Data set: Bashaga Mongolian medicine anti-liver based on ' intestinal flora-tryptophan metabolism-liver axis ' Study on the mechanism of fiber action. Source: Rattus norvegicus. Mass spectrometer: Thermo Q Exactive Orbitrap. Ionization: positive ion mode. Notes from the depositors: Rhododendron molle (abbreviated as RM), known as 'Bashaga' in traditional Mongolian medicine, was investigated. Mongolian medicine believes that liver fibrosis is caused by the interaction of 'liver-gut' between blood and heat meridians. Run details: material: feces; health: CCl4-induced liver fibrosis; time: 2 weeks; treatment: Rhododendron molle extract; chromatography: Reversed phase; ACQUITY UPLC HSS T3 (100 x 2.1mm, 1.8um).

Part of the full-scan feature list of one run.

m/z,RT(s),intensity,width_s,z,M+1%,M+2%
783.520,633,5.5e5,19,-,-,-
344.316,633,4.6e5,15,-,-,-
140.985,633,4.0e5,62,-,-,-
832.501,633,3.8e5,17,-,-,-
443.388,633,3.7e5,9,-,-,-
117.960,633,3.5e5,47,-,-,-
167.986,633,2.4e5,26,-,-,-
257.226,633,2.4e5,28,-,-,-
427.357,635,2.5e6,11,1,37,-
409.346,635,2.4e6,9,1,38,-
429.336,635,1.9e6,15,1,30,-
738.491,635,8.1e5,32,2,91,-
431.352,635,7.9e5,13,-,-,-
718.956,635,6.5e5,24,2,82,-
655.449,635,5.5e5,19,2,63,-
743.948,635,5.2e5,15,-,-,-
694.465,635,4.5e5,24,-,-,-
185.008,635,4.0e5,73,-,-,-
190.050,635,2.5e5,13,-,-,-
433.341,638,2.0e6,11,-,-,-
413.326,638,9.5e5,13,-,-,-
540.535,638,8.7e5,9,-,-,-
763.483,638,7.5e5,34,-,-,-
303.232,638,6.8e5,9,-,-,-
381.315,638,6.3e5,28,-,-,-
517.294,638,4.0e5,36,-,-,-
761.507,638,3.9e5,24,-,-,-
100.014,638,3.6e5,28,-,-,-
228.007,638,3.6e5,79,-,-,-
721.935,638,3.5e5,13,-,-,-
684.562,638,2.9e5,11,-,-,-
182.022,638,2.8e5,60,-,-,-
324.201,638,2.6e5,28,-,-,-
135.081,638,2.4e5,15,-,-,-
309.242,640,2.0e6,9,-,-,-
110.522,640,1.9e6,21,-,-,-
205.017,640,1.9e6,56,-,-,-
314.305,640,1.7e6,9,-,-,-
372.347,640,1.5e6,13,-,-,-
497.324,640,7.7e5,15,-,-,-
141.959,640,7.1e5,56,-,-,-
740.969,640,6.7e5,28,2,104,-
696.943,640,5.7e5,21,2,71,-
399.361,640,3.4e5,15,-,-,-
356.316,642,2.4e6,9,-,-,-
409.310,642,2.1e6,11,1,43,-
120.026,642,1.6e6,58,-,-,-
109.023,642,1.5e6,43,-,-,-
378.334,642,7.3e5,13,-,-,-
633.436,642,7.1e5,17,2,73,-
427.319,642,6.1e5,13,-,-,-
457.330,642,5.2e5,28,-,-,-
635.914,642,5.1e5,21,-,-,-
743.446,642,5.0e5,30,-,-,-
674.930,642,3.3e5,17,-,-,-
199.180,642,3.0e5,17,-,-,-
519.296,642,2.8e5,24,-,-,-
279.232,644,2.3e6,15,-,-,-
573.334,644,1.6e6,6,-,-,-
611.425,644,1.3e6,28,2,66,-
591.888,644,1.0e6,24,2,71,-
613.901,644,7.7e5,30,2,69,-
306.279,644,6.7e5,11,-,-,-
235.133,644,3.5e5,19,-,-,-
530.361,644,3.3e5,11,-,-,-
405.352,646,1.8e6,9,-,-,-
361.167,646,1.2e6,6,-,-,-
217.195,646,1.1e6,11,-,-,-
132.035,646,9.8e5,47,-,-,-
354.300,646,9.7e5,11,-,-,-
469.293,646,7.0e5,13,-,-,-
365.320,646,6.1e5,11,-,-,-
161.060,646,4.9e5,9,-,-,-
337.273,646,3.7e5,17,-,-,-
589.410,648,2.2e6,17,2,58,-
569.875,648,2.0e6,26,2,78,-
567.900,648,1.9e6,21,-,-,-
391.321,648,1.4e6,9,-,-,-
399.326,648,1.1e6,15,-,-,-
411.326,648,8.0e5,9,-,-,-
572.352,648,6.0e5,11,-,-,-
915.564,648,5.1e5,15,-,-,-
589.482,648,4.5e5,28,-,-,-
536.871,648,4.3e5,13,2,54,-
508.348,648,4.2e5,9,-,-,-
485.359,648,3.4e5,21,-,-,-
532.411,648,2.6e5,19,-,-,-
423.326,651,2.0e6,13,-,-,-
394.331,651,1.6e6,9,1,33,-
424.333,651,1.2e6,11,-,-,-
866.583,651,1.2e6,21,1,50,-
481.293,651,9.7e5,6,-,-,-
437.287,651,8.5e5,26,-,-,-
548.503,651,7.1e5,19,-,-,-
130.154,651,6.5e5,34,-,-,-
205.122,651,5.0e5,19,-,-,-
661.500,651,4.4e5,30,-,-,-
143.959,651,3.8e5,21,-,-,-
640.536,651,3.7e5,11,-,-,-
484.275,651,3.2e5,34,-,-,-
495.345,653,2.5e6,9,-,-,-
822.556,653,2.0e6,17,1,35,-
629.475,653,1.6e6,26,-,-,-
381.205,653,1.3e6,13,-,-,-
570.545,653,9.7e5,32,-,-,-
827.511,653,8.7e5,24,-,-,-
492.845,653,8.5e5,32,-,-,-
419.315,653,7.6e5,43,-,-,-
504.839,653,7.4e5,30,-,-,-
506.816,653,7.0e5,26,-,-,-
485.324,653,7.0e5,15,-,-,-
550.340,653,6.8e5,32,2,85,-
871.537,653,6.7e5,17,-,-,-
910.609,653,6.5e5,28,1,67,-
514.858,653,6.2e5,19,-,-,-
528.829,653,5.7e5,28,-,-,-
596.509,653,4.4e5,9,-,-,-
573.451,653,3.6e5,58,-,-,-
661.464,653,3.6e5,34,-,-,-
778.530,655,1.9e6,21,1,49,-
287.269,655,3.0e5,15,-,-,-
391.282,657,1.6e6,17,1,18,-
409.293,657,1.5e6,26,1,19,-
457.350,657,1.4e6,11,-,-,-
455.313,657,1.1e6,15,-,-,-
354.373,657,7.0e5,11,-,-,-
665.495,657,5.0e5,13,-,-,-
471.347,657,4.8e5,15,-,-,-
662.410,657,3.7e5,21,-,-,-
302.305,657,3.1e5,39,-,-,-
463.303,659,2.6e6,15,1,26,-
371.240,659,2.5e6,19,1,22,-
393.351,659,2.3e6,9,-,-,-
651.407,659,2.2e6,17,1,35,-
339.289,659,1.9e6,9,-,-,-
695.433,659,1.9e6,19,1,45,-
945.611,659,1.6e6,19,1,44,-
984.682,659,1.4e6,21,1,56,-
504.307,659,1.4e6,21,2,54,-
739.459,659,1.3e6,21,1,43,-
439.319,659,1.2e6,17,-,-,-
263.237,659,1.1e6,6,-,-,-
783.486,659,9.5e5,19,1,61,-
663.422,659,8.7e5,21,-,-,-
643.490,659,8.1e5,34,-,-,-
470.832,659,7.9e5,30,-,-,-
989.638,659,7.2e5,21,1,58,-
687.516,659,5.9e5,28,-,-,-
592.527,659,5.4e5,21,-,-,-
493.349,659,5.4e5,45,-,-,-
460.312,659,5.1e5,21,-,-,-
631.490,659,4.8e5,24,-,-,-
702.535,659,4.6e5,39,-,-,-
475.303,659,4.5e5,17,-,-,-
552.483,659,4.4e5,9,-,-,-
683.469,659,3.9e5,28,-,-,-
727.547,659,3.2e5,17,-,-,-
465.166,659,2.5e5,15,-,-,-
535.303,661,2.4e6,9,-,-,-
558.401,661,2.1e6,11,1,28,-
563.356,661,1.8e6,11,1,39,-
407.277,661,1.3e6,26,1,27,-
481.314,661,1.1e6,13,-,-,-
451.303,661,9.8e5,34,-,-,-
917.559,661,8.8e5,19,-,-,-
519.330,661,8.2e5,24,-,-,-
513.337,661,8.0e5,19,-,-,-
427.246,661,7.1e5,39,-,-,-
484.301,661,6.9e5,30,2,58,-
479.314,661,6.8e5,11,-,-,-
647.485,661,6.3e5,13,-,-,-
462.288,661,6.0e5,34,2,53,-
473.310,661,5.8e5,28,-,-,-
315.268,661,5.5e5,13,-,-,-
631.454,661,4.7e5,60,-,-,-
360.227,661,4.7e5,79,-,-,-
238.180,661,4.7e5,75,-,-,-
717.562,661,4.1e5,17,-,-,-
333.279,661,3.9e5,9,-,-,-
441.334,661,3.8e5,47,-,-,-
703.546,661,3.7e5,15,-,-,-
169.122,661,3.5e5,11,-,-,-
629.437,661,3.2e5,17,-,-,-
631.359,661,3.2e5,86,-,-,-
214.253,661,3.0e5,39,-,-,-
118.087,661,2.8e5,84,-,-,-
297.242,661,2.7e5,30,-,-,-
521.384,663,1.4e6,15,2,69,-
873.533,663,6.2e5,19,-,-,-
813.532,666,2.5e6,21,1,44,-
356.316,666,1.9e6,11,-,-,-
112.520,666,9.1e5,32,-,-,-
231.211,666,8.8e5,15,-,-,-
459.810,666,8.1e5,21,-,-,-
228.232,666,5.7e5,41,-,-,-
249.221,666,4.0e5,11,-,-,-
469.388,666,3.4e5,24,-,-,-
139.050,666,3.2e5,69,-,-,-
431.352,666,2.8e5,17,-,-,-
769.506,668,1.9e6,21,1,53,-
319.263,668,1.5e6,9,-,-,-
369.261,668,1.1e6,11,-,-,-
383.313,668,8.7e5,6,-,-,-
506.314,668,7.5e5,30,-,-,-
829.507,668,5.1e5,15,-,-,-
417.336,668,3.5e5,15,-,-,-
380.300,668,2.7e5,15,-,-,-
369.298,670,2.1e6,8,-,-,-
477.358,670,1.9e6,8,-,-,-
425.287,670,8.1e5,21,-,-,-
235.133,670,3.7e5,24,-,-,-
725.480,672,2.5e6,17,1,36,-
469.365,672,1.7e6,6,-,-,-
443.352,672,1.7e6,9,-,-,-
892.656,672,1.6e6,6,1,47,-
461.362,672,1.6e6,9,-,-,-
457.823,672,1.3e6,11,-,-,-
149.133,672,1.1e6,11,-,-,-
163.148,672,1.1e6,11,-,-,-
384.383,672,1.0e6,13,-,-,-
135.117,672,9.7e5,11,-,-,-
455.847,672,8.4e5,9,-,-,-
191.179,672,7.6e5,11,-,-,-
171.138,672,7.4e5,9,-,-,-
590.598,672,6.7e5,30,-,-,-
601.370,672,4.7e5,19,-,-,-
414.304,672,4.4e5,11,-,-,-
429.261,672,4.4e5,49,-,-,-
547.273,672,4.3e5,43,-,-,-
532.411,672,3.5e5,13,-,-,-
468.353,672,3.1e5,19,-,-,-
848.629,674,2.2e6,11,1,45,-
200.228,674,1.7e6,92,1,24,-
681.454,674,1.6e6,17,1,40,-
399.326,674,9.1e5,28,-,-,-
195.175,674,8.3e5,9,-,-,-
483.308,674,5.6e5,9,-,-,-
121.101,674,5.2e5,13,-,-,-
331.263,674,4.7e5,15,-,-,-
440.228,674,2.4e5,19,-,-,-
398.305,676,2.1e6,7,-,-,-
465.370,676,2.0e6,13,1,35,-
443.388,676,1.9e6,11,1,34,-
588.447,676,1.8e6,19,1,41,-
637.427,676,1.3e6,15,1,46,-
593.402,676,1.1e6,13,1,35,-
435.810,676,1.0e6,9,-,-,-
415.357,676,9.4e5,9,-,-,-
460.415,676,8.9e5,9,1,37,-
421.310,676,8.6e5,7,-,-,-
483.345,676,7.5e5,19,-,-,-
575.467,676,7.3e5,32,1,52,-
533.327,676,6.9e5,19,-,-,-
461.325,676,5.9e5,13,-,-,-
579.496,676,4.7e5,66,-,-,-
388.222,676,4.6e5,43,-,-,-
741.455,676,3.0e5,13,-,-,-
307.263,678,1.4e6,9,-,-,-
544.421,678,1.3e6,13,1,33,-
549.376,678,1.1e6,13,1,34,-
587.380,678,7.3e5,6,-,-,-
505.350,678,6.5e5,15,-,-,-
564.535,678,3.7e5,36,-,-,-
133.530,678,3.0e5,30,-,-,-
519.296,678,2.8e5,19,-,-,-
142.991,678,2.7e5,26,-,-,-
703.475,681,1.8e6,13,1,33,-
401.341,681,1.7e6,11,-,-,-
404.316,681,1.4e6,6,-,-,-
383.331,681,9.5e5,15,-,-,-
409.383,681,8.6e5,30,-,-,-
698.519,681,5.6e5,26,-,-,-
500.395,681,5.1e5,17,-,-,-
417.297,681,4.9e5,32,-,-,-
689.400,681,3.7e5,28,-,-,-
243.120,681,3.6e5,39,-,-,-
574.540,681,3.1e5,19,-,-,-
601.471,681,2.6e5,26,-,-,-
314.305,681,2.5e5,22,-,-,-
174.128,681,2.2e5,15,-,-,-
188.979,681,2.2e5,15,-,-,-
377.229,683,2.4e6,9,-,-,-
399.211,683,2.2e6,9,-,-,-
273.257,683,2.2e6,9,-,-,-
364.321,683,1.5e6,6,-,-,-
542.852,683,1.5e6,9,-,-,-
540.375,683,1.3e6,9,-,-,-
427.394,683,7.2e5,41,1,39,-
403.748,683,3.7e5,34,-,-,-
253.252,685,2.5e6,9,-,-,-
263.237,685,1.8e6,9,-,-,-
677.477,685,1.7e6,6,1,33,-
518.361,685,1.4e6,9,-,-,-
688.550,685,1.2e6,13,-,-,-
520.839,685,1.1e6,9,-,-,-
330.300,685,9.6e5,9,-,-,-
245.226,685,8.5e5,9,-,-,-
457.366,685,6.9e5,11,-,-,-
663.450,685,6.6e5,11,-,-,-
693.505,685,4.7e5,9,-,-,-
454.338,685,3.6e5,45,-,-,-
446.766,685,3.1e5,13,-,-,-
324.201,685,2.9e5,41,-,-,-
641.435,687,1.3e6,9,-,-,-
633.452,687,1.1e6,11,-,-,-
382.332,687,7.6e5,15,-,-,-
644.416,687,6.9e5,13,-,-,-
496.348,687,6.0e5,9,-,-,-
537.535,687,5.2e5,32,-,-,-
619.420,689,1.8e6,9,2,76,-
441.373,689,1.5e6,24,1,23,-
621.898,689,1.3e6,13,-,-,-
423.362,689,1.1e6,19,-,-,-
110.522,689,5.3e5,19,-,-,-
599.464,689,3.4e5,9,-,-,-
599.885,691,2.1e6,9,2,63,-
545.402,691,2.1e6,13,1,26,-
589.427,691,1.7e6,13,1,35,-
580.350,691,1.6e6,8,2,56,-
661.406,691,1.2e6,11,1,29,-
488.394,691,8.2e5,15,-,-,-
327.253,691,5.7e5,17,-,-,-
522.855,691,5.1e5,8,-,-,-
385.347,691,4.2e5,45,-,-,-
371.101,693,2.1e6,6,-,-,-
558.337,693,1.4e6,6,2,72,-
447.346,693,1.2e6,8,-,-,-
798.556,693,9.3e5,8,-,-,-
429.336,693,8.6e5,13,-,-,-
509.345,693,7.6e5,15,-,-,-
341.283,693,5.1e5,13,-,-,-
498.364,693,4.7e5,15,-,-,-
603.365,693,3.4e5,15,-,-,-
326.378,693,3.1e5,26,-,-,-
581.366,693,3.0e5,19,-,-,-
284.295,696,2.6e6,11,-,-,-
391.342,696,2.5e6,11,1,26,-
177.164,696,1.7e6,11,-,-,-
203.179,696,1.4e6,11,-,-,-
193.159,696,1.4e6,11,-,-,-
645.470,696,1.3e6,34,1,53,-
175.148,696,1.2e6,11,-,-,-
559.517,696,1.2e6,15,1,35,-
229.195,696,1.2e6,8,-,-,-
364.342,696,1.2e6,9,-,-,-
457.329,696,1.2e6,11,-,-,-
191.179,696,1.1e6,8,-,-,-
536.324,696,1.1e6,6,-,-,-
554.176,696,1.0e6,8,-,-,-
257.226,696,8.3e5,8,-,-,-
133.101,696,7.7e5,15,-,-,-
231.211,696,7.5e5,13,-,-,-
435.368,696,7.0e5,15,-,-,-
417.336,696,6.6e5,11,-,-,-
984.719,696,6.6e5,32,1,37,-
109.102,696,5.1e5,15,-,-,-
147.117,696,5.0e5,13,-,-,-
497.344,696,4.7e5,32,-,-,-
230.140,696,4.6e5,147,-,-,-
161.133,696,4.6e5,9,-,-,-
549.340,696,4.5e5,11,-,-,-
261.221,696,3.9e5,11,-,-,-
454.322,696,3.7e5,32,-,-,-
571.472,696,2.6e5,39,-,-,-
511.834,698,2.3e6,9,2,52,-
491.334,698,1.5e6,13,-,-,-
604.527,698,1.2e6,11,-,-,-
509.358,698,1.1e6,9,-,-,-
400.378,698,7.8e5,13,-,-,-
431.352,698,5.7e5,15,-,-,-
372.244,698,5.1e5,30,-,-,-
228.196,698,4.4e5,26,-,-,-
333.279,698,4.2e5,9,-,-,-
705.454,698,4.1e5,11,-,-,-
513.338,698,4.0e5,13,-,-,-
477.318,698,3.7e5,32,-,-,-
437.287,698,3.5e5,34,-,-,-
481.314,698,3.5e5,36,-,-,-
576.469,698,2.9e5,15,-,-,-
165.091,700,1.4e6,11,-,-,-
613.444,700,1.3e6,30,1,53,-
430.332,700,1.1e6,9,-,-,-
526.519,700,7.5e5,17,1,33,-
395.220,700,5.7e5,9,-,-,-
978.760,700,5.5e5,23,1,58,-
495.329,700,5.5e5,15,-,-,-
577.410,700,5.4e5,9,-,-,-
582.545,700,5.3e5,11,-,-,-
395.331,700,3.5e5,36,-,-,-
279.159,700,2.8e5,26,-,-,-
513.355,700,2.7e5,32,-,-,-
573.451,700,2.6e5,26,-,-,-
623.521,700,2.4e5,24,-,-,-
538.519,700,2.3e5,24,-,-,-
362.305,702,2.3e6,6,-,-,-
983.715,702,1.1e6,26,-,-,-
643.455,702,4.5e5,53,1,62,-
419.314,702,3.6e5,24,-,-,-
780.546,704,2.0e6,9,-,-,-
535.862,704,9.3e5,13,-,-,-
